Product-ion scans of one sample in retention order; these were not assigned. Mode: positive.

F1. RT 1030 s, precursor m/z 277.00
122.974 -> I=69
199.028 -> I=88
217.864 -> I=31
259.167 -> I=100

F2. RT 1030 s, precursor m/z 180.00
139.003 -> I=100

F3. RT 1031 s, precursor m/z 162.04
57.930 -> I=20
70.064 -> I=12
73.030 -> I=100
98.964 -> I=10
99.969 -> I=14
116.067 -> I=31
132.081 -> I=10
144.064 -> I=10
146.093 -> I=36

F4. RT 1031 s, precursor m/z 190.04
148.896 -> I=100

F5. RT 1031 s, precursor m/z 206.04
124.081 -> I=22
160.108 -> I=100
188.119 -> I=54

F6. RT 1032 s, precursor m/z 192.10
59.931 -> I=9
121.089 -> I=26
130.068 -> I=41
192.100 -> I=100

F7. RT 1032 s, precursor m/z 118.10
58.065 -> I=100
59.073 -> I=16
59.929 -> I=18
61.928 -> I=12
72.937 -> I=5
76.933 -> I=13

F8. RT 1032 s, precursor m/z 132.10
62.928 -> I=100
90.904 -> I=15
102.955 -> I=14
103.957 -> I=54

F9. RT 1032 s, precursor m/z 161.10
57.933 -> I=5
65.038 -> I=22
77.037 -> I=18
79.055 -> I=36
91.052 -> I=58
105.071 -> I=100
119.085 -> I=92
133.064 -> I=23
133.073 -> I=23
146.068 -> I=16
146.081 -> I=41

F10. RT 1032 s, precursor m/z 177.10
59.930 -> I=5
65.039 -> I=20
79.053 -> I=12
91.048 -> I=30
94.899 -> I=76
98.958 -> I=14
107.087 -> I=19
115.053 -> I=5
121.026 -> I=10
135.117 -> I=21
135.924 -> I=59
149.023 -> I=100

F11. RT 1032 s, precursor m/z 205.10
91.057 -> I=11
105.068 -> I=8
115.053 -> I=24
121.029 -> I=17
123.078 -> I=100
128.063 -> I=51
131.082 -> I=26
141.072 -> I=27
143.081 -> I=36
145.103 -> I=60
149.017 -> I=50
187.111 -> I=72

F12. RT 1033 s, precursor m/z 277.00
57.066 -> I=16
135.116 -> I=24
199.027 -> I=58
235.171 -> I=95
235.193 -> I=32
235.850 -> I=64
259.135 -> I=100

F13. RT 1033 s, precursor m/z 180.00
108.086 -> I=100
122.094 -> I=53
134.106 -> I=84

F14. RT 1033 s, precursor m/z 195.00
65.041 -> I=12
67.055 -> I=6
77.038 -> I=42
93.033 -> I=11
93.068 -> I=5
95.050 -> I=66
121.028 -> I=37
123.083 -> I=20
125.068 -> I=8
149.062 -> I=35
163.074 -> I=10
167.069 -> I=100
177.092 -> I=12
177.134 -> I=10

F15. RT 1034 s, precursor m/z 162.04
70.068 -> I=5
73.029 -> I=100
73.950 -> I=5
98.963 -> I=8
99.967 -> I=18
107.070 -> I=11
116.069 -> I=73
132.080 -> I=10
146.092 -> I=3

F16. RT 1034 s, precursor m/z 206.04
206.110 -> I=100

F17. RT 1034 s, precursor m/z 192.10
73.030 -> I=60
91.053 -> I=100

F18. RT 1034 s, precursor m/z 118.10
56.050 -> I=4
57.937 -> I=12
58.066 -> I=100
59.073 -> I=39
59.930 -> I=27
61.927 -> I=15
72.940 -> I=5
76.935 -> I=34
89.937 -> I=5

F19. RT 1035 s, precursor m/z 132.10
55.935 -> I=3
62.928 -> I=100
103.953 -> I=35

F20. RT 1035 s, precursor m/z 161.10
51.026 -> I=10
77.038 -> I=12
84.958 -> I=51
91.053 -> I=26
117.074 -> I=15
119.083 -> I=23
119.092 -> I=23
133.062 -> I=87
133.068 -> I=32
146.086 -> I=100

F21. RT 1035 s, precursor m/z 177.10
57.939 -> I=11
65.040 -> I=11
79.055 -> I=13
91.053 -> I=24
94.900 -> I=73
107.085 -> I=4
109.106 -> I=15
115.053 -> I=4
121.023 -> I=4
121.098 -> I=8
135.924 -> I=54
149.021 -> I=100
159.076 -> I=18
159.108 -> I=13

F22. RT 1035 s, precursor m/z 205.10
117.070 -> I=60
123.078 -> I=100
145.100 -> I=33
149.029 -> I=85

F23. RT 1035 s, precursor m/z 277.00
119.086 -> I=100

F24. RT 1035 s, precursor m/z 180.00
73.030 -> I=100
137.091 -> I=27

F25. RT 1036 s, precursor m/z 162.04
70.064 -> I=6
72.046 -> I=6
73.029 -> I=100
98.967 -> I=2
99.969 -> I=2
115.966 -> I=7
116.069 -> I=37
116.077 -> I=7
132.080 -> I=8
144.061 -> I=11
146.094 -> I=26
147.105 -> I=11

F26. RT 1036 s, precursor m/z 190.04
190.165 -> I=100

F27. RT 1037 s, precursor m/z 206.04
124.084 -> I=100

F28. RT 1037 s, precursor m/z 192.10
73.029 -> I=20
119.047 -> I=100

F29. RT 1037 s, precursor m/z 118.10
55.931 -> I=2
58.066 -> I=100
59.073 -> I=32
59.930 -> I=14
61.927 -> I=6
76.932 -> I=15
98.963 -> I=12

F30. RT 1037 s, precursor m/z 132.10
55.933 -> I=6
61.928 -> I=13
62.929 -> I=100
63.926 -> I=5
72.930 -> I=3
90.901 -> I=8
103.953 -> I=50

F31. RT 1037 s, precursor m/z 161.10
105.068 -> I=40
119.086 -> I=48
131.084 -> I=11
133.061 -> I=11
146.084 -> I=36
161.098 -> I=100

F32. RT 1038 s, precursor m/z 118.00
57.933 -> I=4
58.065 -> I=100
59.073 -> I=36
59.930 -> I=15
61.925 -> I=13
72.083 -> I=7
72.937 -> I=13
76.932 -> I=19

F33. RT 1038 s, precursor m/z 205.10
123.079 -> I=100
149.021 -> I=73
149.128 -> I=73

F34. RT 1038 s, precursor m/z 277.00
235.165 -> I=100

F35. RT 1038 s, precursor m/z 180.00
73.032 -> I=100

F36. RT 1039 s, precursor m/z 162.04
57.935 -> I=4
58.942 -> I=4
70.067 -> I=10
72.046 -> I=5
73.027 -> I=95
91.051 -> I=11
98.962 -> I=9
99.968 -> I=17
116.068 -> I=100
126.969 -> I=3
144.063 -> I=7
146.101 -> I=11

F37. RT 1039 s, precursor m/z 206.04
73.027 -> I=100
132.088 -> I=24

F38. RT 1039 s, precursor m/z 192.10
192.112 -> I=100

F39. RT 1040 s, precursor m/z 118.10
55.935 -> I=6
57.936 -> I=2
58.065 -> I=100
59.072 -> I=15
59.929 -> I=17
61.927 -> I=13
71.928 -> I=8
72.938 -> I=10
76.932 -> I=15
89.942 -> I=4

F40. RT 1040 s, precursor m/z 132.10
62.928 -> I=100
72.934 -> I=2
90.903 -> I=5
103.954 -> I=46
103.965 -> I=8

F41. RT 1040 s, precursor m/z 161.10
57.934 -> I=20
84.964 -> I=39
91.057 -> I=36
105.067 -> I=60
115.052 -> I=40
128.060 -> I=12
133.062 -> I=18
133.101 -> I=18
146.086 -> I=100

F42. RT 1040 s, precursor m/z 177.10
57.071 -> I=11
59.928 -> I=6
65.039 -> I=28
77.037 -> I=42
89.062 -> I=10
91.052 -> I=5
91.061 -> I=14
94.898 -> I=60
98.960 -> I=4
100.957 -> I=4
135.923 -> I=100
147.080 -> I=13
149.022 -> I=62
177.102 -> I=15

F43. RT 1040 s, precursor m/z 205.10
123.080 -> I=40
145.091 -> I=37
145.106 -> I=49
149.026 -> I=100
149.127 -> I=50

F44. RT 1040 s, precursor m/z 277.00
93.066 -> I=94
105.069 -> I=33
112.985 -> I=35
235.846 -> I=100

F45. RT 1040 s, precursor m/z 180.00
138.981 -> I=100

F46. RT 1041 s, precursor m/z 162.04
58.943 -> I=2
70.063 -> I=13
72.044 -> I=10
73.029 -> I=100
74.934 -> I=10
88.076 -> I=3
99.969 -> I=17
116.070 -> I=63
131.071 -> I=3
146.090 -> I=7
146.102 -> I=7

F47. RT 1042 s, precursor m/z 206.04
206.104 -> I=100

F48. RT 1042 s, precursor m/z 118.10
58.064 -> I=100
59.073 -> I=26
59.929 -> I=11
59.935 -> I=15
61.928 -> I=17
72.937 -> I=19
76.934 -> I=20
89.936 -> I=20

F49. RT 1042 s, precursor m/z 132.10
61.928 -> I=12
62.929 -> I=100
63.924 -> I=5
63.930 -> I=5
71.932 -> I=10
73.939 -> I=3
103.954 -> I=40
103.963 -> I=18

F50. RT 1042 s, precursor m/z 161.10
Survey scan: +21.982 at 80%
57.934 -> I=12
67.052 -> I=3
89.035 -> I=8
91.058 -> I=8
117.072 -> I=9
133.067 -> I=100
133.097 -> I=9
145.067 -> I=5
161.097 -> I=44

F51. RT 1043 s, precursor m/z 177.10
59.931 -> I=59
77.040 -> I=30
91.057 -> I=57
93.032 -> I=33
93.082 -> I=16
94.900 -> I=100
121.034 -> I=42
126.970 -> I=10
133.077 -> I=20
135.923 -> I=84
135.934 -> I=30
149.019 -> I=89
161.119 -> I=65

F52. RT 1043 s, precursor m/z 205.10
55.937 -> I=21
91.053 -> I=20
123.079 -> I=59
149.024 -> I=100

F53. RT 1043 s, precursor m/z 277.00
277.072 -> I=11
277.114 -> I=100
277.164 -> I=24

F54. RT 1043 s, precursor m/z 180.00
137.054 -> I=100

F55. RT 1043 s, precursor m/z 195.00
65.040 -> I=8
67.054 -> I=6
77.040 -> I=39
89.059 -> I=4
93.033 -> I=5
95.050 -> I=66
105.071 -> I=4
121.029 -> I=40
121.107 -> I=6
123.078 -> I=5
149.057 -> I=36
163.079 -> I=3
167.069 -> I=100
177.088 -> I=5

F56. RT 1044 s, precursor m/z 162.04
57.934 -> I=7
70.064 -> I=36
73.027 -> I=100
99.966 -> I=11
115.966 -> I=9
116.068 -> I=68
117.057 -> I=12
146.098 -> I=24

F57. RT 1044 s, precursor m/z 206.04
160.089 -> I=100

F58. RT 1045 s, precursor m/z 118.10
56.047 -> I=4
58.016 -> I=5
58.064 -> I=100
59.074 -> I=23
59.929 -> I=17
61.927 -> I=11
71.931 -> I=3
72.938 -> I=11
75.978 -> I=3
76.932 -> I=18

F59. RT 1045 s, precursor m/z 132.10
50.015 -> I=4
61.927 -> I=7
62.928 -> I=100
63.929 -> I=4
90.905 -> I=24
103.956 -> I=22

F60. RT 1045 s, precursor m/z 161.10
57.933 -> I=16
77.037 -> I=6
79.058 -> I=19
91.049 -> I=21
118.041 -> I=8
119.086 -> I=12
133.065 -> I=66
146.082 -> I=100

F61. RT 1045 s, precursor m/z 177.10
59.929 -> I=12
65.037 -> I=9
91.053 -> I=4
91.062 -> I=4
94.901 -> I=100
100.957 -> I=23
121.024 -> I=8
121.100 -> I=8
135.926 -> I=76
135.938 -> I=13
149.024 -> I=32

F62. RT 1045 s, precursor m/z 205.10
117.958 -> I=38
149.023 -> I=100
187.067 -> I=32
205.104 -> I=25

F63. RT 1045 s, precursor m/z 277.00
105.074 -> I=33
147.043 -> I=79
235.173 -> I=100

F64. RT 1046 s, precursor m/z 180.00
73.027 -> I=86
97.942 -> I=100

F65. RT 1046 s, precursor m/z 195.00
65.040 -> I=13
77.040 -> I=73
79.064 -> I=8
93.035 -> I=11
95.048 -> I=87
107.087 -> I=7
121.029 -> I=85
133.067 -> I=8
133.099 -> I=8
149.060 -> I=69
163.079 -> I=48
165.071 -> I=17
167.071 -> I=100
177.086 -> I=6

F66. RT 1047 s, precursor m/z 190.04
62.927 -> I=100

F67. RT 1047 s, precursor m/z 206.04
160.101 -> I=100

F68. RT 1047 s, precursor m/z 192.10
192.152 -> I=100

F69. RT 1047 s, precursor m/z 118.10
55.053 -> I=2
55.934 -> I=4
57.934 -> I=4
58.065 -> I=100
59.073 -> I=38
59.929 -> I=11
61.926 -> I=5
72.935 -> I=11
76.932 -> I=24

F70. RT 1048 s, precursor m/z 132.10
61.928 -> I=10
62.929 -> I=100
73.937 -> I=9
90.905 -> I=11
103.957 -> I=25
103.965 -> I=4

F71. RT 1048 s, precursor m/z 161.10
57.933 -> I=4
65.039 -> I=23
72.043 -> I=19
84.959 -> I=10
90.045 -> I=11
91.056 -> I=62
105.068 -> I=52
115.047 -> I=24
133.066 -> I=100
145.078 -> I=14
146.084 -> I=76

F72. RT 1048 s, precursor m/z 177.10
65.037 -> I=14
72.937 -> I=3
93.032 -> I=3
94.900 -> I=43
107.077 -> I=6
121.024 -> I=18
135.925 -> I=100
149.022 -> I=53

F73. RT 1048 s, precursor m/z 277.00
121.104 -> I=100
183.038 -> I=61

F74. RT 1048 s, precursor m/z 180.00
108.078 -> I=54
120.078 -> I=100

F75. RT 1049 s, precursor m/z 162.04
57.934 -> I=3
70.064 -> I=26
73.028 -> I=100
98.960 -> I=8
99.969 -> I=8
116.071 -> I=61
118.072 -> I=3
146.095 -> I=23

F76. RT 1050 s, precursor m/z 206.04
73.030 -> I=68
160.100 -> I=100

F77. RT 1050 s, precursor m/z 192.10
192.134 -> I=100

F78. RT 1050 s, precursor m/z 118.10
55.933 -> I=6
58.065 -> I=100
59.074 -> I=28
59.929 -> I=10
61.929 -> I=14
72.936 -> I=17
76.933 -> I=14

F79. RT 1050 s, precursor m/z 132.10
61.927 -> I=5
62.928 -> I=100
90.899 -> I=25
103.953 -> I=34

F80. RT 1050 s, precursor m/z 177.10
59.929 -> I=7
91.052 -> I=23
93.069 -> I=4
94.901 -> I=75
100.954 -> I=17
121.029 -> I=14
131.089 -> I=15
135.089 -> I=20
135.925 -> I=100
149.017 -> I=8
149.029 -> I=42
159.080 -> I=43

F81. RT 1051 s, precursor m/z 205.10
81.068 -> I=59
93.032 -> I=16
121.027 -> I=72
123.077 -> I=100
145.063 -> I=79

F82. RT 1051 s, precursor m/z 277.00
147.115 -> I=35
235.852 -> I=100

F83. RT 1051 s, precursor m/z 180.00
73.032 -> I=78
121.062 -> I=100

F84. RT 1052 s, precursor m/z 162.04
57.932 -> I=9
58.940 -> I=18
70.066 -> I=11
72.045 -> I=2
73.027 -> I=100
88.079 -> I=11
99.972 -> I=6
116.071 -> I=46
146.094 -> I=7
146.100 -> I=11

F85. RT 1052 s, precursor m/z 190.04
145.084 -> I=100

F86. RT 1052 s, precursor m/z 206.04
73.030 -> I=100

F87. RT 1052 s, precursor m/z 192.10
192.090 -> I=20
192.145 -> I=60
192.176 -> I=100

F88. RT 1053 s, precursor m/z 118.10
55.934 -> I=4
58.064 -> I=100
59.073 -> I=27
59.930 -> I=14
61.929 -> I=15
71.928 -> I=4
72.936 -> I=11
76.933 -> I=22

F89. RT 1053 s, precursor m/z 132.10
61.925 -> I=12
62.928 -> I=100
90.900 -> I=16
90.940 -> I=4
103.954 -> I=35

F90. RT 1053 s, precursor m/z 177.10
59.930 -> I=13
65.034 -> I=7
91.054 -> I=16
94.900 -> I=55
121.030 -> I=9
135.923 -> I=80
149.024 -> I=100

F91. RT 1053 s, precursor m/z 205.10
121.027 -> I=36
123.080 -> I=92
149.023 -> I=100
159.082 -> I=41

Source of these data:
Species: Mus musculus
Mass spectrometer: ABI Sciex 5600 TripleTOF
Preparation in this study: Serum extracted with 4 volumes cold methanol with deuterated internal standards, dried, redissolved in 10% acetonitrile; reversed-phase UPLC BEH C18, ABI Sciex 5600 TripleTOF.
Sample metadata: treatment: none (chow diet); genotype: wild type; material: serum
Dataset: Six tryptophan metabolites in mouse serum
